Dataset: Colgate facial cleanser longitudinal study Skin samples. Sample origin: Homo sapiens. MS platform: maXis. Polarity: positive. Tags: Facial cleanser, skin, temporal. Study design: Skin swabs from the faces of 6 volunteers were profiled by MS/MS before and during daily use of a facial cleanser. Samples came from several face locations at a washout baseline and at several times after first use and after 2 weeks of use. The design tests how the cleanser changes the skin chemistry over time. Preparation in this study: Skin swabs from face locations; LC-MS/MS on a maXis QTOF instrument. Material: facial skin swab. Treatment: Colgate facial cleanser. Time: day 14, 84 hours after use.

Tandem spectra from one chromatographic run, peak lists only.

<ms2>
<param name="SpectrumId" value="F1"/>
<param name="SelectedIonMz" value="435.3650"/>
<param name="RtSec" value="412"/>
<mzs>89.060 113.129 133.088 141.091 177.113 193.126 239.149 295.256 315.185 329.294</mzs>
<intensities>60 33 55 28 48 28 100 55 33 26</intensities>
</ms2>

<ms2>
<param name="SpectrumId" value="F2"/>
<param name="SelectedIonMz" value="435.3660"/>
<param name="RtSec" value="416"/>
<mzs>97.065 123.097 133.083 173.145 177.113 187.028 239.150 285.280 339.285 421.361</mzs>
<intensities>37 36 100 41 35 46 57 27 26 28</intensities>
</ms2>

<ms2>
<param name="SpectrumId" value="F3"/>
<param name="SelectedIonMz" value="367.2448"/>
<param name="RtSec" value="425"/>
<mzs>123.081 157.101 171.121 303.144 311.265 365.141 365.201 365.263 365.320 367.240</mzs>
<intensities>21 13 13 13 13 19 13 59 100 88</intensities>
</ms2>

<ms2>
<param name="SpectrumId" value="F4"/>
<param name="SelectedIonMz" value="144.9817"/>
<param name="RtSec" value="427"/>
<mzs>103.955 121.965 122.967 131.961 144.981</mzs>
<intensities>11 95 4 6 100</intensities>
</ms2>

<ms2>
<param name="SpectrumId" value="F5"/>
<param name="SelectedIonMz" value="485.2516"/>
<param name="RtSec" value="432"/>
<mzs>91.077 142.940 177.110 195.121 275.081 317.240 405.291 405.359 406.360 485.251</mzs>
<intensities>1 3 2 10 1 1 2 8 2 100</intensities>
</ms2>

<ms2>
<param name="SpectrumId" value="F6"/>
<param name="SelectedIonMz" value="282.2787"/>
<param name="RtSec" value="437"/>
<mzs>97.103 115.093 125.132 156.134 207.209 219.212 243.227 247.240 265.244 282.275</mzs>
<intensities>7 5 13 5 7 10 20 10 11 100</intensities>
</ms2>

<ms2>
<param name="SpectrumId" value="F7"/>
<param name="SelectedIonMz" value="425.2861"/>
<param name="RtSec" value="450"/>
<mzs>88.047 137.095 189.162 203.120 279.238 297.206 324.323 369.144 407.390 425.285</mzs>
<intensities>6 3 5 3 4 3 8 4 4 100</intensities>
</ms2>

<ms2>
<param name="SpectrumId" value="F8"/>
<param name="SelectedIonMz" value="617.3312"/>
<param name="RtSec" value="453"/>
<mzs>133.088 177.110 299.296 327.200 343.318 493.406 537.436 538.445 539.441 617.329</mzs>
<intensities>10 9 7 18 5 5 94 24 6 100</intensities>
</ms2>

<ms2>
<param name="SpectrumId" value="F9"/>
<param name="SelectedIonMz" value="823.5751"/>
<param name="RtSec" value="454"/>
<mzs>95.049 149.130 219.121 361.203 454.260 645.456 820.529 821.976 822.019 823.571</mzs>
<intensities>2 3 2 2 3 2 2 2 4 100</intensities>
</ms2>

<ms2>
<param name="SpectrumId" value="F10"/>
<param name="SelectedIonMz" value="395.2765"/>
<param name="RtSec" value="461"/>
<mzs>84.052 89.059 149.135 177.121 190.995 327.169 333.164 336.189 393.294 395.277</mzs>
<intensities>8 8 7 6 6 7 8 7 39 100</intensities>
</ms2>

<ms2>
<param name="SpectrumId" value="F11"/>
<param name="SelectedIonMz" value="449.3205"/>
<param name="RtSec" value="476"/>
<mzs>175.120 177.090 228.112 259.130 298.275 327.079 366.207 409.294 447.298 449.318</mzs>
<intensities>15 20 11 12 14 12 13 13 20 100</intensities>
</ms2>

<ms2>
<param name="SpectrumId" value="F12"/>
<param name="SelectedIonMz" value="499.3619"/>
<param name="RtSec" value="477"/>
<mzs>280.264 339.287 381.282 419.372 423.291 480.445 481.391 481.441 497.359 499.359</mzs>
<intensities>6 7 10 21 6 9 7 10 22 100</intensities>
</ms2>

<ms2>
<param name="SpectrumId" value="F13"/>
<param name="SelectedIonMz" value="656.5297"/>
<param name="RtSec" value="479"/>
<mzs>117.094 133.086 201.212 213.039 521.338 595.484 596.485 639.520 654.467 656.526</mzs>
<intensities>29 21 18 15 16 29 22 27 18 100</intensities>
</ms2>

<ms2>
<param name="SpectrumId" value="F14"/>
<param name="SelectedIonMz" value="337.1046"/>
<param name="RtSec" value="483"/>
<mzs>111.119 157.158 221.079 234.120 279.278 295.236 297.266 335.216 335.309 337.108</mzs>
<intensities>9 5 8 5 6 5 6 6 3 100</intensities>
</ms2>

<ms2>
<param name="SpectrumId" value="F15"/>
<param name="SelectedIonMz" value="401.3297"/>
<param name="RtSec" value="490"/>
<mzs>95.086 155.145 201.146 229.181 257.210 296.291 365.315 383.314 384.329 385.329</mzs>
<intensities>9 6 33 100 28 7 8 72 8 8</intensities>
</ms2>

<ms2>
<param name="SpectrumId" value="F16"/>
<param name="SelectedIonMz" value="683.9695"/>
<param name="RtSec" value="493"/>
<mzs>89.058 133.084 166.089 177.109 221.136 232.137 377.209 653.949 681.480 683.968</mzs>
<intensities>37 61 35 73 61 39 38 35 30 100</intensities>
</ms2>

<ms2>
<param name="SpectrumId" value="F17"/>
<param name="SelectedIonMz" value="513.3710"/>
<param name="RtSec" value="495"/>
<mzs>115.077 231.121 266.245 271.224 305.284 327.253 455.365 494.456 495.450 513.368</mzs>
<intensities>18 15 14 13 12 14 15 28 12 100</intensities>
</ms2>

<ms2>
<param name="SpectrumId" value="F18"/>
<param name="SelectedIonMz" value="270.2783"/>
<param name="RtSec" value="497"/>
<mzs>90.053 119.085 139.111 235.134 251.166 251.240 252.244 270.276</mzs>
<intensities>11 11 14 9 11 12 11 100</intensities>
</ms2>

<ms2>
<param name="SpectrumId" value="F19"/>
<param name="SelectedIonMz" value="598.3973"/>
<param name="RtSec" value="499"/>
<mzs>89.062 132.106 133.087 177.109 232.132 439.247 565.887 595.921 596.407 598.398</mzs>
<intensities>8 6 8 11 7 6 6 7 6 100</intensities>
</ms2>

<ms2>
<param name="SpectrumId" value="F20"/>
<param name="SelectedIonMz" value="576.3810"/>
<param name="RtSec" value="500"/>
<mzs>89.056 133.084 177.111 232.130 254.142 273.187 543.384 569.307 574.402 576.384</mzs>
<intensities>8 15 17 11 7 7 10 7 10 100</intensities>
</ms2>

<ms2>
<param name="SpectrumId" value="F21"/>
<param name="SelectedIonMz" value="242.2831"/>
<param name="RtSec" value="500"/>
<mzs>123.081 201.202 240.113 242.281</mzs>
<intensities>9 14 10 100</intensities>
</ms2>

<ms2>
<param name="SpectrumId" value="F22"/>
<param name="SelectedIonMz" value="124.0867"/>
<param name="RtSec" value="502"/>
<mzs>105.954 124.086</mzs>
<intensities>2 100</intensities>
</ms2>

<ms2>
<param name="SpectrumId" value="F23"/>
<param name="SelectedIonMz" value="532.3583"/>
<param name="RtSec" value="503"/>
<mzs>90.055 135.103 157.102 188.098 195.101 251.114 395.218 529.882 530.385 532.359</mzs>
<intensities>13 22 12 13 21 13 12 15 16 100</intensities>
</ms2>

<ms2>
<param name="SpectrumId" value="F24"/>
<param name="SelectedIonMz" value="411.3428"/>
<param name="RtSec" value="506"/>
<mzs>198.184 301.143 324.013 409.328 411.343</mzs>
<intensities>1 2 1 1 100</intensities>
</ms2>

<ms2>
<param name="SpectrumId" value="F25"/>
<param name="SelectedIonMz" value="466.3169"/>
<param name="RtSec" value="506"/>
<mzs>89.057 107.066 110.095 111.120 133.087 167.035 178.117 191.105 239.229 466.320</mzs>
<intensities>20 14 14 13 18 13 11 13 14 100</intensities>
</ms2>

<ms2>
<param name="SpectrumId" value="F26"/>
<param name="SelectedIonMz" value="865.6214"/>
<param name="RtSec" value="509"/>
<mzs>97.101 99.079 305.176 306.127 359.243 380.101 477.344 777.570 863.615 865.621</mzs>
<intensities>2 3 2 2 2 2 2 3 3 100</intensities>
</ms2>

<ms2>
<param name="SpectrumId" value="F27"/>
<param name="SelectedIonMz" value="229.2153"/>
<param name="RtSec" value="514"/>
<mzs>99.087 163.135 169.085 186.987 191.175 229.212</mzs>
<intensities>14 12 9 14 8 100</intensities>
</ms2>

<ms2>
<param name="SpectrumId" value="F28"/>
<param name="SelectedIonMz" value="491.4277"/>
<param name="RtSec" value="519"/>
<mzs>95.051 133.085 171.098 189.088 215.103 227.209 279.178 451.349 489.356 491.424</mzs>
<intensities>26 49 29 33 27 25 29 57 100 78</intensities>
</ms2>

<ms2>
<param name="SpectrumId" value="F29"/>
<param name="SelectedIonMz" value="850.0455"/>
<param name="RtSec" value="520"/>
<mzs>117.094 367.293 533.376 543.963 675.984 808.005 808.999 847.578 847.622 850.051</mzs>
<intensities>5 7 7 9 17 100 17 11 12 34</intensities>
</ms2>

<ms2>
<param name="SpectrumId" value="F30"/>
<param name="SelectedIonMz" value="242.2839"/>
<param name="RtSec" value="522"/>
<mzs>111.113 199.166 226.107 242.281</mzs>
<intensities>12 7 4 100</intensities>
</ms2>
